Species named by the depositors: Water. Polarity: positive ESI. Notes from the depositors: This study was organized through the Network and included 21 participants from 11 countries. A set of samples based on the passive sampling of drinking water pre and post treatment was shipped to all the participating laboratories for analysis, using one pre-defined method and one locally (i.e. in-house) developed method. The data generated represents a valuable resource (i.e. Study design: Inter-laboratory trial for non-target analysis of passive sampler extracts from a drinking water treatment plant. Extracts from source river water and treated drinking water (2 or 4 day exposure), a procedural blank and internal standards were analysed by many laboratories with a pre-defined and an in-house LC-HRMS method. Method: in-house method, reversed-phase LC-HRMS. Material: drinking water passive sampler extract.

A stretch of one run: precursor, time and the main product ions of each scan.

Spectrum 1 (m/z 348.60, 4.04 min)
peak_mz = [112.098, 113.106, 153.007, 153.012, 169.040, 171.017, 181.060, 187.053, 195.018, 197.029, 197.033, 197.037, 199.015, 207.042, 215.030, 215.034, 215.038, 215.044, 215.049, 225.053, 258.028, 258.032, 259.034, 259.039, 273.066, 285.013, 285.018, 287.053, 303.025, 305.025, 331.068, 331.075, 342.016, 347.008, 347.014, 347.027]
ab = [39, 100, 16, 15, 15, 15, 15, 39, 18, 15, 26, 30, 20, 26, 33, 20, 19, 30, 24, 16, 28, 33, 22, 24, 22, 16, 15, 20, 48, 24, 39, 31, 17, 17, 43, 21]

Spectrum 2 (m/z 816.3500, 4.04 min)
peak_mz = [303.025, 331.047, 347.014, 348.019, 349.017, 351.011, 647.023, 647.098, 648.098, 661.083, 663.059, 663.077, 664.064, 665.059, 676.053, 677.046, 692.010, 693.019, 695.027, 701.043, 716.979, 730.966, 730.982, 746.934, 746.960, 748.953]
ab = [18, 25, 100, 22, 32, 16, 19, 53, 14, 18, 24, 22, 14, 14, 18, 34, 20, 27, 15, 14, 35, 18, 16, 16, 15, 14]

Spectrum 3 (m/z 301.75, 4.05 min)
peak_mz = [56.048, 60.044, 74.060, 86.059, 88.038, 102.052, 102.055, 114.053, 115.057, 132.065, 133.067, 134.068, 160.060, 161.063, 162.063]
ab = [6, 5, 8, 13, 7, 4, 4, 16, 4, 100, 28, 3, 73, 31, 4]

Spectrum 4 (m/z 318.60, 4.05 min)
peak_mz = [169.055, 182.040, 213.046, 214.045, 231.056, 243.054, 257.072, 271.051, 299.040, 315.078, 316.086, 317.057]
ab = [8, 7, 40, 3, 3, 6, 4, 31, 6, 100, 8, 45]

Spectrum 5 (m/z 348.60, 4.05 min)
peak_mz = [112.098, 113.105, 113.108, 171.021, 187.050, 187.053, 195.020, 197.033, 199.017, 207.046, 213.032, 215.028, 215.032, 215.036, 215.046, 258.028, 258.032, 259.028, 259.034, 259.041, 261.033, 269.044, 273.059, 273.066, 285.018, 302.014, 302.021, 303.025, 303.030, 305.022, 305.032, 331.060, 331.070, 331.078, 347.006, 347.016]
ab = [56, 71, 100, 20, 31, 35, 18, 27, 28, 16, 16, 15, 24, 15, 32, 33, 31, 22, 22, 15, 16, 15, 20, 18, 16, 14, 17, 50, 54, 21, 14, 25, 35, 25, 15, 50]

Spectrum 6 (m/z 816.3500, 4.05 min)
peak_mz = [331.040, 347.016, 348.024, 349.014, 351.013, 485.996, 647.094, 648.091, 661.076, 663.062, 665.056, 676.042, 677.053, 679.057, 693.022, 693.041, 695.016, 695.042, 716.975, 717.001, 730.966, 746.949, 747.932, 748.938]
ab = [17, 100, 16, 44, 19, 15, 72, 20, 16, 38, 17, 18, 40, 16, 40, 23, 24, 18, 19, 26, 20, 39, 16, 21]

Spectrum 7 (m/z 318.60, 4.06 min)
peak_mz = [169.051, 182.044, 213.044, 214.047, 227.060, 231.057, 243.055, 257.070, 271.052, 272.049, 299.040, 315.081, 316.079, 317.058]
ab = [8, 8, 55, 5, 3, 4, 7, 6, 35, 4, 5, 100, 9, 55]

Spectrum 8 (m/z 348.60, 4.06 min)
peak_mz = [112.095, 112.098, 113.106, 155.026, 187.052, 187.056, 195.019, 197.033, 197.037, 199.015, 199.021, 199.047, 207.040, 207.046, 215.030, 215.037, 215.041, 215.045, 215.051, 225.051, 225.057, 258.033, 259.033, 259.042, 273.061, 273.066, 287.051, 302.017, 303.018, 303.028, 305.023, 331.061, 331.068, 331.076, 347.014, 347.025]
ab = [27, 34, 100, 20, 28, 29, 17, 31, 31, 16, 15, 17, 16, 20, 29, 28, 26, 26, 22, 18, 15, 19, 18, 16, 19, 20, 19, 15, 30, 44, 19, 22, 40, 41, 49, 30]

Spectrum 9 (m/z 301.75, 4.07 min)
peak_mz = [56.048, 60.044, 74.059, 86.059, 88.038, 102.053, 114.053, 115.057, 132.065, 133.067, 160.060, 161.062, 162.061, 162.065]
ab = [6, 4, 8, 13, 6, 4, 13, 4, 100, 32, 66, 31, 3, 3]

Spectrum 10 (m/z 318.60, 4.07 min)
peak_mz = [169.053, 182.042, 213.042, 214.047, 231.053, 243.050, 243.057, 257.068, 257.073, 271.049, 272.056, 289.060, 299.043, 299.048, 315.079, 316.081, 316.086, 317.053]
ab = [8, 9, 40, 4, 4, 4, 6, 4, 6, 32, 3, 3, 5, 6, 100, 9, 9, 44]

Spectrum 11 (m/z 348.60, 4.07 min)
peak_mz = [70.065, 112.098, 112.102, 113.105, 141.011, 153.010, 187.046, 187.052, 187.058, 197.033, 199.013, 212.023, 215.026, 215.030, 215.034, 215.045, 215.053, 225.053, 245.066, 258.026, 258.030, 259.035, 273.061, 273.066, 285.016, 287.058, 302.017, 303.025, 303.030, 305.030, 331.050, 331.066, 331.071, 331.076, 342.019, 347.017]
ab = [16, 67, 20, 100, 19, 20, 28, 38, 23, 32, 30, 18, 22, 21, 27, 30, 16, 17, 16, 30, 32, 29, 26, 25, 20, 16, 23, 56, 37, 17, 16, 31, 34, 41, 18, 46]

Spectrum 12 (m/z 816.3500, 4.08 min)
peak_mz = [303.025, 331.050, 347.022, 348.019, 349.018, 585.010, 647.017, 647.095, 661.084, 663.053, 663.078, 676.032, 677.062, 679.054, 692.007, 693.001, 693.023, 695.028, 701.026, 716.984, 730.964, 746.939]
ab = [21, 25, 100, 24, 32, 17, 23, 60, 29, 34, 25, 25, 44, 19, 18, 27, 39, 18, 21, 19, 24, 26]
